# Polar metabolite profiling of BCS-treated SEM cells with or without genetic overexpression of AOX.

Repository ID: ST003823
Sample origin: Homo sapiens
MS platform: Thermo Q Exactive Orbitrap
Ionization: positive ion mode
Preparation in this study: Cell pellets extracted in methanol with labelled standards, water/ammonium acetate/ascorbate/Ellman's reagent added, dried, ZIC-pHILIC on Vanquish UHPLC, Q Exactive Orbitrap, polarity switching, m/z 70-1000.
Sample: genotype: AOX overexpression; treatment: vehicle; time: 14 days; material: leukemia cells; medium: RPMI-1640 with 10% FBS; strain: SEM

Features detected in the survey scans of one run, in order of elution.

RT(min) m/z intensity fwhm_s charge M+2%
9.39 567.047 4.9e5 24 - -
9.39 376.035 4.5e5 15 - -
9.39 416.065 3.5e5 16 - -
9.39 70.028 2.7e5 10 - -
9.39 560.054 2.1e5 9 - -
9.39 559.053 1.9e5 10 - -
9.39 375.537 1.7e5 6 - -
9.39 536.164 1.5e5 175 - -
9.39 738.128 1.4e5 6 - -
9.39 167.081 1.2e5 7 - -
9.39 217.081 1.0e5 9 - -
9.39 228.231 8.3e4 16 - -
9.39 566.057 8.0e4 6 - -
9.39 240.034 6.6e4 10 - -
9.39 211.063 6.2e4 7 - -
9.41 473.117 3.3e5 9 - -
9.41 281.061 2.9e5 15 - -
9.41 323.143 2.0e5 9 - -
9.41 380.028 1.6e5 9 - -
9.41 433.106 1.5e5 10 - -
9.41 245.076 1.2e5 10 - -
9.41 101.016 1.2e5 10 - -
9.41 207.061 9.0e4 6 - -
9.41 219.995 8.5e4 9 - -
9.41 338.093 8.1e4 10 - -
9.41 296.096 7.8e4 12 - -
9.41 157.073 7.8e4 15 - -
9.41 196.126 6.5e4 13 - -
9.41 214.071 6.3e4 13 - -
9.44 239.065 5.6e5 10 - -
9.44 76.039 5.2e5 6 - -
9.44 294.081 4.1e5 6 - -
9.44 265.111 3.7e5 30 1 -
9.44 212.052 3.5e5 6 - -
9.44 398.014 3.3e5 34 - -
9.44 461.015 3.2e5 6 - -
9.44 742.088 2.7e5 6 - -
9.44 693.128 2.7e5 10 - -
9.44 233.026 2.6e5 7 - -
9.44 333.105 2.6e5 7 - -
9.44 323.107 2.5e5 9 - -
9.44 365.103 2.2e5 10 - -
9.44 276.070 1.8e5 22 - -
9.44 188.055 1.8e5 16 - -
9.44 417.042 1.8e5 16 - -
9.44 666.128 1.7e5 7 - -
9.44 459.069 1.7e5 10 - -
9.44 84.042 1.6e5 12 - -
9.44 292.972 1.4e5 9 - -
9.44 263.073 1.4e5 9 - -
9.44 303.081 1.2e5 10 - -
9.44 339.101 8.9e4 13 - -
9.44 367.094 7.1e4 22 - -
9.44 91.054 6.2e4 16 - -
9.44 204.086 6.0e4 6 - -
9.46 361.181 5.5e5 12 - -
9.46 155.042 3.7e5 15 - -
9.46 144.065 3.2e5 12 - -
9.46 250.091 3.2e5 10 - -
9.46 234.076 2.2e5 22 - -
9.46 96.044 1.5e5 24 - -
9.46 134.044 1.2e5 7 - -
9.46 178.071 9.6e4 9 - -
9.46 172.116 9.4e4 18 - -
9.46 361.170 9.4e4 7 - -
9.46 139.050 8.6e4 15 - -
9.46 182.027 8.2e4 9 - -
9.46 427.097 7.0e4 6 - -
9.46 328.010 6.7e4 15 - -
9.49 148.053 3.9e5 4 - -
9.49 267.097 3.8e5 9 1 -
9.49 83.060 2.4e5 180 - -
9.49 507.111 2.0e5 4 - -
9.49 101.059 1.9e5 31 - -
9.49 100.075 1.4e5 25 - -
9.49 293.195 1.0e5 21 - -
9.49 128.070 8.8e4 15 - -
9.49 233.174 7.7e4 12 - -
9.51 302.097 3.0e5 12 - -
9.51 120.044 1.5e5 15 - -
9.51 136.112 1.4e5 30 - -
9.51 115.075 5.5e4 7 - -
9.54 227.113 2.7e5 10 - -
9.54 170.092 1.0e5 22 - -
9.54 148.096 8.8e4 80 - -
9.54 245.112 7.4e4 9 - -
9.54 151.111 5.9e4 15 - -
9.56 358.070 2.8e5 12 - -
9.56 243.054 1.5e5 48 - -
9.56 377.048 1.4e5 9 - -
9.56 153.091 1.1e5 122 - -
9.56 89.107 9.7e4 15 - -
9.56 116.107 8.4e4 24 - -
9.56 363.170 7.8e4 18 - -
9.56 330.007 7.6e4 10 - -
9.56 85.052 7.2e4 7 - -
9.58 371.040 3.9e5 12 - -
9.58 85.028 2.8e5 12 - -
9.58 333.059 2.7e5 10 - -
9.58 192.024 2.7e5 9 - -
